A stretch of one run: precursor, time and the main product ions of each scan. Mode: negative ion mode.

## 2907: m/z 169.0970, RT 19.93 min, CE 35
ProductMz	Relative
51.9417	34
71.0123	80
125.0953	107
140.0702	41
149.1864	41
169.0971	999

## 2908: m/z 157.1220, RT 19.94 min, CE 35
ProductMz	Relative
59.0123	33
60.9915	29
74.9923	610
75.9930	102
90.9698	704
113.0593	66
139.0752	30
157.1221	999

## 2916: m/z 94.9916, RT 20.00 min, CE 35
ProductMz	Relative
58.9704	15
76.9685	541
94.9915	999

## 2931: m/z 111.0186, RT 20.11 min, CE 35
ProductMz	Relative
56.7347	266
58.6051	309
59.4375	311
82.6923	331
91.0096	374
91.2446	300
111.0187	999

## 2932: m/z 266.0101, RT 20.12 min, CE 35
ProductMz	Relative
79.9560	48
145.8931	34
166.0529	999
225.9455	41

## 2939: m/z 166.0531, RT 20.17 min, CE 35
ProductMz	Relative
60.9917	19
68.9943	119
79.9558	394
80.9637	31
122.9661	54
140.9766	21
166.0529	999

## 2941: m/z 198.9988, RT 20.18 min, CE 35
ProductMz	Relative
58.9924	206
60.9917	81
68.9943	290
78.9577	40
128.9954	999
146.9861	174
154.9582	72

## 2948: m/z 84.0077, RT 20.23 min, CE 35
ProductMz	Relative
65.3422	875
67.4506	796
70.5479	928
71.6821	765
77.2776	999

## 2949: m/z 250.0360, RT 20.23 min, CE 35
ProductMz	Relative
79.9558	22
166.0530	999

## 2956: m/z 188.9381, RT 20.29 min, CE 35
ProductMz	Relative
56.9944	636
59.9838	96
74.9922	29
99.0408	26
114.9635	117
148.9607	106
162.9599	27
188.9381	999

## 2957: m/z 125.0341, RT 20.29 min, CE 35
ProductMz	Relative
76.9736	496
88.9633	576
97.9912	460
110.0351	469
125.0338	999

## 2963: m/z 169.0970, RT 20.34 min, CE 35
ProductMz	Relative
70.9742	40
71.0125	64
94.9916	97
101.9284	43
125.0953	102
142.1217	72
169.0967	999

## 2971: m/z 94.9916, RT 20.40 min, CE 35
ProductMz	Relative
58.9704	14
76.9685	419
94.9915	999

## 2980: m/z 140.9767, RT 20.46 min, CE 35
ProductMz	Relative
56.9943	62
60.9916	28
74.9923	999
75.9930	65
122.9661	23

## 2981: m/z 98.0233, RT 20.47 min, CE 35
ProductMz	Relative
57.4610	28
60.9916	73
63.5514	34
80.1261	30
98.0232	999

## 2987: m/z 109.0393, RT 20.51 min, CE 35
ProductMz	Relative
55.5109	750
56.7792	714
66.4701	977
91.2427	999

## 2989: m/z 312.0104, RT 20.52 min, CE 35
ProductMz	Relative
64.0222	29
79.9559	80
80.9752	32
166.0529	999
193.9194	35
194.9377	35
288.7145	38

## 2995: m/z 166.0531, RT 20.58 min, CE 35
ProductMz	Relative
60.9918	17
68.9943	105
79.9558	390
80.9637	35
122.9661	61
140.9765	29
166.0530	999

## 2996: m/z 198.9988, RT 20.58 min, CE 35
ProductMz	Relative
58.9925	208
68.9943	261
78.9576	90
90.9701	31
128.9582	21
128.9954	999
130.9911	23
146.9861	137
154.9583	66

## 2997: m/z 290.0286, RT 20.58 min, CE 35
ProductMz	Relative
74.9924	57
76.0567	50
78.9576	40
166.0529	999

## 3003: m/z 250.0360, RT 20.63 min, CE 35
ProductMz	Relative
79.9557	37
166.0530	999
214.9264	56

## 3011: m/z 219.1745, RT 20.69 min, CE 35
ProductMz	Relative
78.9573	6
94.9914	8
219.1745	999

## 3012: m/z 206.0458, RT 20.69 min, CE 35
ProductMz	Relative
56.9943	56
74.9923	50
79.9559	71
140.9645	21
162.9595	27
166.0530	999
188.9381	93

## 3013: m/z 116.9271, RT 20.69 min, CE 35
ProductMz	Relative
59.0124	40
60.9917	922
72.9682	368
73.0280	357
74.9921	45
99.0069	32
99.9246	156
103.0555	30
116.9270	999

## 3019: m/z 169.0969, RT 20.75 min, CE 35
ProductMz	Relative
94.9913	96
125.0956	113
138.1652	53
142.1231	54
169.0969	999

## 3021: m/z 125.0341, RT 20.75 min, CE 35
ProductMz	Relative
65.5729	522
66.4971	439
67.0291	560
71.0981	555
85.7845	503
103.4147	576
125.0344	999

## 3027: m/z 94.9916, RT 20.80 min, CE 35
ProductMz	Relative
58.9705	17
76.9685	408
94.9915	999

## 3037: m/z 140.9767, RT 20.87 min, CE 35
ProductMz	Relative
56.9943	56
60.9916	28
74.9923	999
75.9931	43
122.9664	22

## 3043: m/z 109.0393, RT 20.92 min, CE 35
ProductMz	Relative
56.0896	757
64.2376	714
76.3061	710
90.6172	843
91.2424	999

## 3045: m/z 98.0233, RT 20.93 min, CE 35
ProductMz	Relative
64.0450	33
68.9943	50
78.9274	30
88.8958	30
98.0232	999

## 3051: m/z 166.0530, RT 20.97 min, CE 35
ProductMz	Relative
60.9917	13
68.9943	96
79.9559	346
80.9637	30
122.9662	45
140.9767	27
166.0529	999

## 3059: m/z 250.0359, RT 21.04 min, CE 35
ProductMz	Relative
79.9558	21
166.0530	999

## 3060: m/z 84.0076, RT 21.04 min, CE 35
ProductMz	Relative
50.1079	751
56.5026	790
58.4443	880
58.4478	738
59.4512	871
60.3307	790
62.3451	851
70.9589	819
74.2822	999

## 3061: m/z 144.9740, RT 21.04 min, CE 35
ProductMz	Relative
56.9944	999
60.9917	110
83.0488	123
88.9164	51
99.0412	68
100.9841	169
101.0593	196
111.9761	49

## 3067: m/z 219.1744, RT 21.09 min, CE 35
ProductMz	Relative
78.9574	7
94.9916	8
219.1745	999

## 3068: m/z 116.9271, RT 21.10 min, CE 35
ProductMz	Relative
60.9916	547
72.9682	226
73.0280	307
74.9922	70
90.9698	30
98.9282	22
99.9245	151
116.9271	999

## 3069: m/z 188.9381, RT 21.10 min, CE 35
ProductMz	Relative
56.9944	591
59.9839	132
59.9864	20
60.0703	21
99.0412	45
114.9639	140
148.9606	158
153.1644	29
156.0692	30
162.9585	45
188.9381	999

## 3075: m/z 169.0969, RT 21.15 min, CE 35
ProductMz	Relative
71.0119	60
83.0620	41
94.9917	117
125.0959	127
142.1225	78
169.0969	999

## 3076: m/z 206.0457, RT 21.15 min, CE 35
ProductMz	Relative
56.9943	44
74.9923	41
79.9558	62
162.9602	24
166.0530	999
188.9380	79

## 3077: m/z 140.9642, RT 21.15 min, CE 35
ProductMz	Relative
56.9944	62
74.9923	999
75.9930	76
122.9656	33
140.9645	38

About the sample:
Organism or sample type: Mus musculus
Instrument: Thermo Q Exactive Orbitrap
Preparation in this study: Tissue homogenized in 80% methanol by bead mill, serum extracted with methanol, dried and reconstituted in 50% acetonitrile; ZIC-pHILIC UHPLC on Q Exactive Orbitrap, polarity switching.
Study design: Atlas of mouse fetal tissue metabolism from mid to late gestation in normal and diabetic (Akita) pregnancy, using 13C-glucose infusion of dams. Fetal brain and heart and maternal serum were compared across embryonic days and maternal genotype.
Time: embryonic day 12
Genotype: Akita diabetic dam
Treatment: 13C-glucose infusion of dam for 3 hours
Material: fetal heart
Health: diabetic pregnancy (hyperglycemic)
Project: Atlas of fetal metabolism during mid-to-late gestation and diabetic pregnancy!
